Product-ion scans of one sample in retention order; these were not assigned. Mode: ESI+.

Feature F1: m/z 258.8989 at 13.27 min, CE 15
[114.9506,76]
[129.0671,58]
[158.0265,58]
[162.0982,45]
[172.9378,45]
[173.0863,79]
[192.2387,100]
[203.0836,48]
[212.7805,45]
[217.0762,45]

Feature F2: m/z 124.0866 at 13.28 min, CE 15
[124.0862,90]
[124.3469,100]

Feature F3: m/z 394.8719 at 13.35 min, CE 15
[125.0919,63]
[151.0841,30]
[155.0598,28]
[156.0796,43]
[175.0080,39]
[193.0350,37]
[211.0054,28]
[212.8423,37]
[212.9985,33]
[213.0561,100]
[214.1167,43]
[216.8369,28]
[239.1118,46]
[251.0087,37]
[257.1003,74]
[264.2687,52]
[271.1693,37]
[281.9400,28]
[311.0789,44]

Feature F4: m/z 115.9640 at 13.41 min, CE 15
[115.8582,100]

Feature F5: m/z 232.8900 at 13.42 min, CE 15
[108.0530,39]
[115.0529,41]
[116.9576,33]
[118.9231,81]
[135.9022,30]
[149.9338,28]
[149.9400,100]
[151.9315,30]
[169.9151,39]
[173.9329,96]

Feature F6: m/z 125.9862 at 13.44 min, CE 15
[105.9199,42]
[107.0149,42]
[113.8381,61]
[120.1223,100]

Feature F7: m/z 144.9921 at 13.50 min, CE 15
[133.0880,56]
[133.6075,100]
[134.8419,74]

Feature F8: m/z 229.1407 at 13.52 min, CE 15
[101.0262,17]
[104.9661,11]
[122.8335,25]
[123.1655,12]
[125.8529,12]
[130.9406,13]
[131.0731,40]
[132.9055,55]
[134.1561,15]
[135.1206,21]
[136.9322,13]
[139.8986,18]
[140.0441,21]
[140.9769,21]
[142.9560,15]
[143.9097,17]
[143.9287,12]
[145.9176,31]
[146.8257,23]
[148.0865,18]
[149.9056,15]
[150.1410,17]
[172.0413,19]
[172.1774,15]
[174.0783,16]
[175.8735,25]
[176.8216,11]
[178.0098,15]
[188.1537,18]
[190.8573,17]
[194.2062,13]
[198.9640,12]
[201.1098,14]
[214.8910,12]
[222.9328,17]
[229.1394,100]

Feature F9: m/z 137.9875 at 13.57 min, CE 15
[120.1176,100]
[123.8672,65]
[125.1353,58]

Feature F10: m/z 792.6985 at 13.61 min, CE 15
[119.0480,25]
[126.0547,28]
[237.1247,25]
[270.7852,32]
[300.0063,79]
[305.1920,24]
[335.9514,21]
[357.7947,47]
[380.1875,28]
[454.6632,22]
[460.7054,19]
[497.9093,22]
[559.9545,31]
[606.5369,21]
[619.9044,29]
[628.3201,21]
[655.7128,28]
[660.1440,29]
[666.1338,21]
[674.6357,26]
[697.4935,31]
[740.3676,43]
[741.1756,22]
[742.5477,28]
[742.5693,46]
[778.4285,35]
[786.8130,100]

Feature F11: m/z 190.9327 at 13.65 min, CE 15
[105.9635,46]
[107.0517,65]
[109.9624,80]
[109.9716,37]
[114.9572,36]
[129.0641,50]
[129.9384,65]
[134.0120,33]
[135.0465,100]
[140.9767,35]
[147.0536,39]
[162.9041,31]
[179.0792,33]

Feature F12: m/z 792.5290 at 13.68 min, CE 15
[142.1254,37]
[166.1521,100]
[173.7927,40]
[233.0117,25]
[321.1487,74]
[405.7970,39]
[462.3567,35]
[473.7888,58]
[526.1376,56]
[543.2748,47]
[568.2999,81]
[590.6641,25]
[631.7010,26]
[632.6426,44]
[645.6130,25]
[645.6773,51]
[657.8652,72]
[670.5393,26]

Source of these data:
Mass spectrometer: Waters SYNAPT G2-S
